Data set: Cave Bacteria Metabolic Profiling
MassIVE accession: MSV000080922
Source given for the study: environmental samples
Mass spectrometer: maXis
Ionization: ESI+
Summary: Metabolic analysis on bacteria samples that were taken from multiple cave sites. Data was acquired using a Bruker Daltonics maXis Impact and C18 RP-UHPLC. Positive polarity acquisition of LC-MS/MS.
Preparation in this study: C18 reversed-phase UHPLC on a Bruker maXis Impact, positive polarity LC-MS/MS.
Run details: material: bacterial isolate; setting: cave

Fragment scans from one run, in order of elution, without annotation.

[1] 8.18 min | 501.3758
90.0889 49
138.9954 46
148.9810 46
149.0609 54
151.0382 40
167.0753 47
184.8891 56
192.0314 49
198.1114 40
202.0477 42
207.1399 43
223.1411 61
238.1151 41
249.1149 47
264.8399 46
293.2409 47
303.2336 45
321.1617 40
383.1310 43
437.2205 44
499.1883 56
501.3758 1000

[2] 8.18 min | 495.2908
91.0556 90
121.0638 109
139.0740 138
139.0974 90
140.0732 114
167.0710 275
172.0951 288
183.0631 113
185.0806 508
186.0831 115
264.8367 96
314.0872 95
323.1425 162
379.2050 89
381.1497 120
383.1643 91
435.0869 108
435.2676 191
436.2820 136
440.2268 88
493.2757 141
495.2920 1000

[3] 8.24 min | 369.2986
99.9622 77
106.1445 80
120.9666 93
135.1138 78
149.1290 80
156.8873 85
162.9066 128
168.0710 82
177.0899 76
184.8875 174
184.9767 86
186.8849 91
188.0307 88
207.0512 82
239.0085 84
279.0720 77
294.2357 80
301.1705 91
327.2283 99
335.1976 100
349.1623 84
369.2945 1000

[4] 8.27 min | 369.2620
93.1119 117
101.0364 140
105.0700 129
125.0895 122
151.1506 156
175.1458 120
184.8876 138
195.0262 131
199.1479 147
229.0531 131
233.1537 152
233.1810 124
235.0637 115
255.2050 126
307.1687 117
325.1710 115
326.2120 117
327.2256 248
329.8223 126
330.2050 145
343.1783 117
369.2619 1000

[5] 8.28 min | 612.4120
117.0910 38
137.0874 34
198.1171 45
228.0946 41
233.1812 41
248.1635 37
255.1036 34
260.9885 41
268.1207 36
284.8238 36
289.9520 36
343.2346 40
392.9477 36
407.2410 36
443.1365 34
452.2531 37
473.1563 44
532.2890 78
550.3356 34
554.3973 62
586.4734 40
612.4138 1000

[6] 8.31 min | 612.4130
117.0891 33
172.1024 20
174.1241 16
184.8887 20
188.0827 15
234.1779 18
251.1851 15
284.8131 14
313.1996 15
331.2549 14
333.2429 17
389.2507 26
447.2976 30
489.1844 16
505.3331 17
506.3467 14
545.3656 24
550.3448 22
563.3784 23
605.4403 15
609.4641 16
612.4141 1000

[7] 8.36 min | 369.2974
64.0771 57
111.0811 59
127.0739 66
131.0802 65
147.1236 71
161.0163 55
174.9987 54
184.8864 55
187.1108 53
189.0090 82
193.1213 60
193.1959 54
195.1459 54
197.1810 58
199.0584 53
206.1972 54
215.1786 53
260.1348 59
269.1373 63
280.0696 51
305.2866 57
369.2976 1000

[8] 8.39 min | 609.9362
115.0765 490
154.0852 430
155.0715 457
157.1029 550
174.0533 470
184.8904 1000
197.0777 437
249.1071 444
279.8334 477
301.1389 483
301.1624 477
313.1974 537
331.1729 450
331.2050 437
348.1532 477
389.2573 682
397.2507 457
433.4678 457
447.2921 689
505.3351 503
602.8575 437
603.4286 464

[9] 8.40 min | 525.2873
172.1005 91
184.8863 102
187.0265 56
188.0228 47
190.9012 51
205.0484 54
206.0830 54
256.0825 56
285.2462 48
301.1446 117
302.1445 55
314.1920 88
357.2545 48
359.2184 49
371.2912 50
372.9707 55
377.0317 48
400.2675 54
413.2684 50
522.6413 53
523.2891 77
525.2898 1000

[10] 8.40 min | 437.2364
90.9742 77
116.0676 93
124.0204 82
143.0795 76
148.9909 117
162.9034 77
163.0989 84
167.1166 87
172.0997 135
184.8912 121
195.1542 78
215.0562 91
255.1482 84
261.1909 80
280.1527 80
284.9072 77
299.0703 81
339.1584 81
349.1999 92
369.3107 95
435.2368 91
437.2365 1000

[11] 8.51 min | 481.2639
107.0497 52
114.0931 51
121.1003 53
124.1090 51
139.1246 52
162.1290 96
163.1117 75
167.9632 55
172.0958 92
181.1218 51
190.1256 78
199.0838 50
208.1339 75
218.1251 55
219.1273 51
234.1162 51
234.9880 51
236.1282 154
237.1473 54
254.1405 105
255.1769 51
481.2595 1000

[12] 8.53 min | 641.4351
117.0907 26
139.0707 19
153.0067 30
157.1081 30
157.1280 22
165.9598 24
244.1657 23
251.1823 19
284.8103 36
285.1156 19
306.2567 24
313.1794 25
332.2050 21
346.7789 28
354.0123 27
365.1277 21
389.2511 29
445.2973 20
449.1942 21
504.3206 33
582.2458 41
641.4365 1000

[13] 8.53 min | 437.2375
87.0426 76
158.9609 64
172.0939 88
183.1407 60
184.8898 173
185.8894 62
193.8847 66
198.0838 62
220.1615 56
226.9645 55
231.1009 55
232.1050 54
234.2300 59
248.1357 54
251.2012 56
267.0286 54
327.2182 56
328.9140 53
355.3151 56
434.3783 63
435.2991 56
437.2345 1000

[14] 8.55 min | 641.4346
115.0762 21
117.0926 17
118.0183 21
162.9128 17
171.0195 19
186.1172 17
201.1310 17
237.1260 21
279.1990 19
284.8079 33
292.8741 17
331.2096 23
371.2461 45
389.2492 54
390.2531 17
493.0441 17
505.3360 32
563.3953 17
577.6647 19
619.3638 21
633.4529 19
641.4364 1000

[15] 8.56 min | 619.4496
99.0817 121
108.0886 92
167.9993 114
247.9427 93
269.9366 111
290.9268 97
310.9954 105
329.9557 146
331.9547 133
351.9601 223
373.9706 102
393.9685 242
413.9778 158
415.9755 217
416.7921 86
455.9879 236
457.9865 142
477.9887 424
540.0080 1000
541.0086 137
558.0181 398
617.4601 154

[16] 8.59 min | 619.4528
185.9463 119
245.9402 116
248.9190 119
279.1550 115
289.9447 119
329.9571 120
333.9461 142
351.9648 353
371.9681 177
373.9632 119
393.9718 167
413.9813 184
415.9727 354
455.9879 251
457.9818 154
475.9965 418
477.9902 403
540.0082 1000
541.0026 112
558.0191 377
602.0231 140
617.4636 100

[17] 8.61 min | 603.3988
172.0947 102
223.1475 168
264.1583 95
269.1498 194
307.1996 121
325.2104 144
330.1588 80
333.2778 83
334.1367 82
335.2658 107
353.2110 114
387.2671 135
409.2666 122
431.2435 93
433.2860 83
437.3399 92
491.2707 149
521.3953 326
543.3790 454
544.3862 230
545.3777 99
603.4003 1000

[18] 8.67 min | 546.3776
161.0571 82
172.1015 62
189.1368 56
225.0759 147
276.1538 54
304.1113 127
307.3082 55
322.1289 105
325.0934 89
377.1925 148
377.2639 56
416.2397 60
420.7746 55
424.3663 58
434.2499 419
435.2034 56
435.2500 96
437.2141 69
482.2679 70
489.3175 84
490.3334 54
546.3780 1000

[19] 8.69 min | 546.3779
163.1626 71
168.0380 63
172.0993 94
242.8474 65
258.1498 90
267.1684 62
281.2222 73
306.2115 69
322.1274 151
345.2372 64
364.1788 88
432.2336 83
434.2517 222
435.2494 131
481.1510 71
481.2712 66
482.2810 84
525.2902 67
527.2191 66
528.4779 74
544.3734 90
546.3762 1000

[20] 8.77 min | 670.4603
175.1348 47
183.1413 32
192.1069 29
284.8139 31
294.2169 31
300.2093 28
332.1890 30
343.2055 38
343.8324 29
344.2181 28
361.2188 33
371.2481 33
380.2245 29
421.2674 49
447.2869 40
496.3129 33
505.3280 38
520.2542 56
563.3837 76
609.4376 27
621.4227 55
670.4575 1000

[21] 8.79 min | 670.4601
80.9510 18
117.0900 63
122.9476 18
172.0972 36
184.8877 24
187.1283 20
298.9849 18
332.1735 26
343.2027 29
348.2296 19
361.2110 29
389.2561 34
414.2536 23
421.2612 33
447.2931 45
498.2877 22
499.2675 20
506.3457 21
519.2667 18
572.3243 19
667.4073 29
670.4584 1000

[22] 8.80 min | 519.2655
158.0821 66
171.1166 83
172.1005 66
197.8835 56
200.8671 58
211.1459 61
240.0871 85
251.0481 129
307.1139 205
360.7254 59
363.1719 210
364.1734 109
389.1061 57
409.3123 64
419.2350 76
419.2757 67
420.2467 84
475.2943 56
517.2276 59
517.2820 75
517.3602 63
519.2632 1000

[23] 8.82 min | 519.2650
117.0664 59
159.0384 63
169.1927 57
172.0975 111
173.0960 57
178.1166 59
220.0979 59
247.0268 59
251.0509 115
307.1058 109
320.1285 57
327.2345 99
347.7589 66
362.1890 59
363.1753 290
364.1784 171
397.1108 70
404.1491 58
419.2457 102
507.0709 75
517.3641 66
519.2645 1000

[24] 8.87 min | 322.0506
135.1263 127
139.9918 147
158.1170 122
175.1180 150
184.8848 198
186.0100 178
192.8904 143
213.0216 182
215.0329 166
230.0031 173
230.9907 148
245.9991 417
248.0121 246
257.1602 124
260.0107 534
261.0008 159
266.2800 129
278.0242 1000
290.0260 871
308.0345 961
309.0356 159
322.0504 246

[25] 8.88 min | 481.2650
95.0871 66
105.0687 77
111.1152 116
112.0728 80
121.1030 71
172.0956 123
173.1040 64
184.8979 75
199.1409 66
203.1271 64
238.1351 67
248.1619 70
273.1090 70
287.9500 68
341.2038 63
344.2220 82
372.4164 64
390.3027 65
421.2535 63
450.0434 71
479.3068 97
481.2657 1000

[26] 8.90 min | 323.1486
95.0850 172
110.0761 97
153.9864 103
160.9085 123
167.0181 112
186.0119 103
195.0883 97
215.0339 126
227.9875 121
229.9997 242
233.0473 103
245.7811 101
245.9975 200
248.0107 231
260.0145 711
261.0539 117
278.0256 642
278.0816 129
290.0234 492
308.0326 1000
321.1262 139
323.1484 233

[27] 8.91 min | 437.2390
98.9735 76
116.0681 62
118.9837 59
147.1266 60
172.0989 64
184.8938 59
185.8873 81
209.1341 53
217.0292 57
232.0605 61
251.0949 60
268.1024 57
278.1181 54
302.0732 58
347.3280 59
364.1950 54
389.2903 56
399.1881 57
419.2887 62
435.2137 53
435.3920 65
437.2383 1000

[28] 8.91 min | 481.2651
156.0340 46
160.9135 43
172.0974 65
173.0877 42
177.0883 43
179.1443 49
193.0779 50
216.1925 47
241.1998 42
249.1426 43
254.1088 44
260.1490 49
271.0986 46
303.1555 55
313.2263 42
338.0442 41
342.7606 42
343.2220 67
366.1779 43
463.4456 44
478.3266 68
481.2640 1000

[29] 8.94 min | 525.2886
130.1672 67
133.1023 57
139.1084 75
158.0889 52
173.0115 50
184.8880 107
198.9915 55
203.0640 50
225.0373 55
226.9438 53
282.8882 57
364.1866 59
385.2305 56
385.2869 56
430.4157 51
460.3217 63
461.2818 51
467.6779 66
495.9753 55
512.0761 68
523.6044 75
525.2889 1000

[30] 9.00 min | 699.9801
54.9501 50
90.9780 60
117.0917 91
118.0959 50
134.8692 45
156.0160 51
175.1355 77
184.8905 80
185.8854 44
203.0211 47
240.0795 85
260.1575 47
284.1327 56
311.3022 47
312.3040 46
340.1219 44
389.2484 138
531.3204 53
563.3806 50
632.2271 47
655.3563 48
699.9762 1000

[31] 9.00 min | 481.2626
90.9742 60
101.0665 63
126.1077 63
127.0448 58
147.1164 55
150.0578 53
158.0786 54
172.0948 61
173.1027 59
184.8892 102
206.0687 54
214.1418 54
233.1388 55
240.8995 58
254.0951 87
334.2671 59
336.0904 72
341.9720 55
401.2225 66
433.3003 60
479.2695 102
481.2618 1000

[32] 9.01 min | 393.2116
74.0451 121
94.0620 114
126.0520 113
130.0875 116
138.0550 118
149.0217 146
158.0782 121
158.9692 120
158.9897 178
165.0263 116
173.0059 121
209.0815 106
251.1285 106
253.1201 109
257.2003 106
300.9778 106
304.1554 106
333.2177 111
346.1015 113
350.1776 114
391.2001 143
393.2085 1000

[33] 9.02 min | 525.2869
81.0704 79
127.9673 65
172.0937 71
184.8902 264
199.0949 66
202.9220 63
207.0201 62
217.0430 65
256.9453 83
278.9629 61
301.1349 130
355.1760 62
385.2759 64
391.1728 65
403.2557 70
410.0500 62
419.2830 63
443.0304 65
522.5938 77
523.2791 115
523.5059 65
525.2886 1000

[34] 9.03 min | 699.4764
130.0853 17
172.0947 17
175.1377 19
177.1220 20
184.8841 48
185.8893 17
233.1772 18
261.1396 17
273.1589 23
296.0837 17
324.1508 16
331.2107 26
334.1609 18
358.2471 26
384.7831 18
447.2934 36
453.9374 17
505.3993 21
535.7927 17
688.4801 18
692.2563 19
699.4757 1000

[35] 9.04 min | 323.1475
140.0781 108
163.1471 111
167.0113 121
200.9674 163
203.0382 101
215.0342 143
227.9867 109
229.9978 274
233.9044 101
245.9945 148
248.0200 105
251.1268 145
260.0110 639
260.0485 106
264.9859 108
278.0242 966
278.0606 109
289.2495 106
290.0215 583
308.0316 1000
308.1029 103
323.1473 166

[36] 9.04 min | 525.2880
97.0466 70
164.9242 73
170.8894 59
172.0934 88
184.0563 73
185.0814 93
186.1200 63
190.9040 57
198.0753 59
203.0608 64
230.9255 63
249.1009 57
252.8806 103
301.1779 88
373.8082 59
385.8210 61
387.2865 91
476.2794 64
499.5400 71
522.5965 69
523.2759 89
525.2887 1000

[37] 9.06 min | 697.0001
83.0838 553
117.0916 461
120.9917 475
175.1298 652
190.9975 496
234.1873 624
268.1136 518
282.8210 575
321.1481 454
389.2484 887
390.2930 468
397.0965 489
446.7102 624
447.2947 567
448.2971 879
505.3341 958
505.3781 596
526.2906 716
561.3558 638
564.3724 624
621.4110 958
622.4267 1000

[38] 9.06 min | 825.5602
107.9753 128
126.0529 302
151.0850 262
184.0365 254
184.8879 157
195.0461 128
206.0240 199
231.0504 173
249.0644 490
250.0661 228
284.8160 154
350.2692 1000
351.2770 196
375.3016 163
430.2375 183
431.2445 179
455.2708 156
466.2545 205
473.2784 353
491.2867 290
509.2964 395
510.2989 133

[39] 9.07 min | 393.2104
51.0506 144
55.0224 136
90.9761 108
135.1233 156
139.9934 94
147.9132 99
148.1309 114
149.0201 109
151.1363 144
158.9622 119
166.9214 96
172.0984 126
174.9965 99
184.8876 99
184.9907 106
185.8867 197
246.1544 88
254.1059 94
267.0932 96
345.1971 101
385.7040 89
393.2086 1000

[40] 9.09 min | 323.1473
127.0180 124
175.1514 134
184.8874 329
200.9758 160
202.8570 109
202.8967 122
215.0354 130
227.9871 225
229.9990 174
230.9798 147
234.0839 111
245.9960 350
256.1209 114
260.0107 1000
261.0202 114
277.1400 124
278.0225 835
290.0215 249
307.9739 112
308.0350 500
309.0437 117
323.1434 210

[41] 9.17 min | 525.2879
63.9738 61
133.1045 66
133.9947 60
148.1236 60
158.0848 61
162.9137 62
182.8920 64
184.8893 126
191.1156 65
203.0808 62
210.0169 67
224.1671 84
254.0953 60
261.0787 88
268.3359 70
271.0486 64
285.1390 61
302.8362 76
310.9392 70
352.2006 62
523.5985 80
525.2889 1000

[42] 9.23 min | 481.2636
84.0469 56
90.9762 68
107.9691 34
120.0831 41
121.9988 43
163.1067 39
184.8966 101
193.0911 36
219.0980 35
240.0767 34
242.8535 45
244.9490 34
251.7812 36
254.1072 48
269.8686 37
272.7269 34
316.9196 39
366.9455 37
401.3782 44
479.3676 37
479.4431 43
481.2627 1000

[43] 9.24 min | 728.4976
117.0904 27
120.9734 29
142.9393 32
158.0862 27
172.0921 28
175.1329 45
195.0033 91
204.1018 32
245.0858 29
265.1012 27
268.8270 31
330.1840 27
337.1716 29
390.8507 29
447.3758 32
505.3335 36
537.4894 41
563.3879 30
589.4471 29
671.5253 30
703.7892 33
728.4979 1000

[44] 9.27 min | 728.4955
175.1315 31
184.8885 27
186.1254 41
195.0036 38
197.1197 23
215.1466 28
233.1844 23
306.1713 37
313.1955 30
314.2004 23
328.3156 24
331.2162 24
372.2509 28
389.2575 31
505.3361 48
537.4883 31
546.6229 30
569.3052 33
616.8083 27
621.4497 25
622.4185 26
728.4973 1000

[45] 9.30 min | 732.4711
195.0016 135
242.8504 75
260.1655 181
270.1461 62
306.1719 440
307.1685 65
347.2565 61
560.3208 71
621.3521 102
672.4404 238
673.4447 61
728.1864 68
728.4986 177
729.0026 1000
729.2794 93
729.4980 876
729.5992 65
729.9991 302
730.1166 110
730.4465 73
730.6597 67
732.4670 923

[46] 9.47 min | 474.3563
118.9682 152
149.9878 152
151.0338 152
168.0458 246
170.9624 184
172.0949 211
177.0138 182
186.1064 162
249.9301 157
251.0453 478
251.1037 152
297.2516 182
304.1628 169
307.1102 391
360.2218 214
362.2314 512
363.1708 241
393.3427 197
471.3630 231
472.3388 182
472.3734 154
474.3569 1000

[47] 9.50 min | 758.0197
117.0919 100
141.0678 39
175.1335 60
184.8877 43
193.1460 43
195.0025 63
206.1342 83
233.1781 42
246.1229 39
254.0950 50
332.2493 44
491.3719 43
505.3295 49
564.3809 62
597.5830 49
622.4337 40
677.4459 42
679.4681 72
753.2490 40
756.2620 43
756.4446 47
758.0213 1000

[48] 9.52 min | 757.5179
83.0836 50
117.0912 58
158.0758 29
193.1430 31
195.0016 43
219.1091 40
226.9518 27
229.2545 26
233.1717 27
430.3026 30
447.2928 77
505.3287 31
558.4005 26
563.3757 31
603.3249 29
621.4236 35
681.4501 26
750.8549 26
755.4492 45
755.5422 26
755.8597 26
757.5186 1000

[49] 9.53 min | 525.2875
95.0495 64
136.0581 58
145.1074 62
165.1690 66
177.0131 55
184.8894 130
190.1106 55
190.9008 62
231.0851 52
273.9288 50
298.8944 60
314.8801 59
320.8658 54
327.2208 53
459.8210 52
463.3272 60
470.5605 52
495.8375 92
522.5914 135
523.1175 53
523.6038 52
525.2890 1000

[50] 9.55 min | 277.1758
87.0434 104
93.0312 130
93.0753 101
110.1213 93
113.0674 89
130.0841 125
130.1145 99
149.0231 1000
149.0561 105
150.0239 79
153.1144 88
157.1026 77
158.0833 111
160.0739 83
163.0757 109
168.9663 82
171.9665 80
172.0969 89
205.1420 86
219.0561 111
236.0520 86
254.0787 80

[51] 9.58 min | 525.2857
87.0433 57
98.9849 45
107.9708 52
167.9369 46
173.1351 51
184.8896 89
190.9040 76
199.1365 47
239.9865 44
279.2578 44
288.1468 50
295.1158 46
301.2910 50
346.7962 47
388.3777 62
433.1730 44
440.8563 53
481.2923 83
482.2772 65
522.5917 67
523.2725 64
525.2877 1000

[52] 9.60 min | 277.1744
54.0708 104
65.9780 102
87.0441 243
101.0562 113
111.0431 139
119.0892 104
130.0895 113
138.1061 114
148.9808 100
149.0221 1000
166.9620 132
167.0339 185
173.0421 106
173.0942 102
185.1442 102
191.0820 102
194.0805 100
205.1817 109
206.1743 104
212.0173 178
217.0453 113
256.0723 102

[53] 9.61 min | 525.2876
97.1031 61
102.0920 63
109.0953 47
140.9896 51
147.0244 51
148.0941 54
172.0960 47
173.1127 47
182.8946 47
190.9022 59
242.9642 47
249.1064 51
251.0648 49
287.1114 52
288.9369 50
343.0085 52
405.0449 61
428.3789 49
444.4571 50
523.2328 67
523.2739 138
525.2888 1000

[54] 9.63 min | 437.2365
90.9777 52
128.0435 49
130.0850 43
144.0700 47
149.0234 43
150.0253 48
158.0809 41
170.0481 47
184.8897 112
184.9144 43
186.1082 145
188.0551 41
214.2547 51
266.1589 49
267.1316 44
279.1515 43
321.2718 40
375.3614 40
391.3517 40
419.3430 41
435.2281 40
437.2353 1000

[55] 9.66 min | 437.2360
109.0954 58
121.0627 54
122.9422 51
127.9806 56
129.0736 57
149.0585 60
166.1668 67
175.0352 57
182.8927 60
184.8889 54
185.0848 57
186.1316 53
216.9752 53
225.1318 64
267.1252 61
268.1138 61
316.1583 55
355.1341 65
389.3069 52
418.3668 54
435.3769 59
437.2357 1000

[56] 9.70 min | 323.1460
108.0203 126
152.9987 102
162.0871 76
167.0181 125
186.0083 132
197.1107 89
201.0218 114
215.9827 76
227.9861 187
229.9987 110
230.9841 138
245.9973 331
248.0133 204
251.1253 95
260.0114 663
260.9975 132
278.0211 1000
279.0248 91
290.0226 550
291.0259 112
308.0315 826
323.1485 123

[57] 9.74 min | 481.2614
95.0920 34
107.0844 32
169.0488 39
176.0858 37
184.8926 31
184.9223 37
195.0813 32
228.0429 34
234.1133 32
248.1346 36
254.0995 62
271.1490 31
272.1482 35
285.8163 41
316.0236 34
324.1675 38
343.2260 86
367.2105 47
417.4032 31
437.3725 31
479.2619 56
481.2594 1000

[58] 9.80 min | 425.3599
64.0817 61
81.0719 64
109.0988 68
149.1337 69
151.1472 108
166.1437 57
172.0984 80
173.1034 64
180.2116 57
209.1040 54
237.1006 54
239.0513 54
247.0620 56
257.0243 66
310.0626 54
355.2238 85
359.2213 58
361.0357 56
377.1852 58
377.3320 59
381.2808 63
425.3607 1000

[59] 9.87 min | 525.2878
88.0552 73
90.9750 138
101.0702 89
106.0646 67
132.9894 86
139.1030 80
146.9160 72
184.8902 111
190.9041 140
197.1024 83
203.0490 69
203.8060 75
244.8530 67
249.1096 71
271.2245 69
359.2967 78
381.3856 73
399.0227 69
459.3990 70
522.3947 114
523.2642 156
525.2880 1000

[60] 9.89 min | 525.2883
100.9823 58
106.0666 66
109.0662 61
109.1036 61
147.0100 59
157.0951 53
165.0156 69
170.8266 54
184.1394 56
186.8711 61
188.0523 70
189.0185 53
190.8996 117
228.9535 58
235.2555 65
282.1385 56
299.1968 55
325.2493 56
385.9956 59
523.2756 70
523.3666 70
525.2845 1000
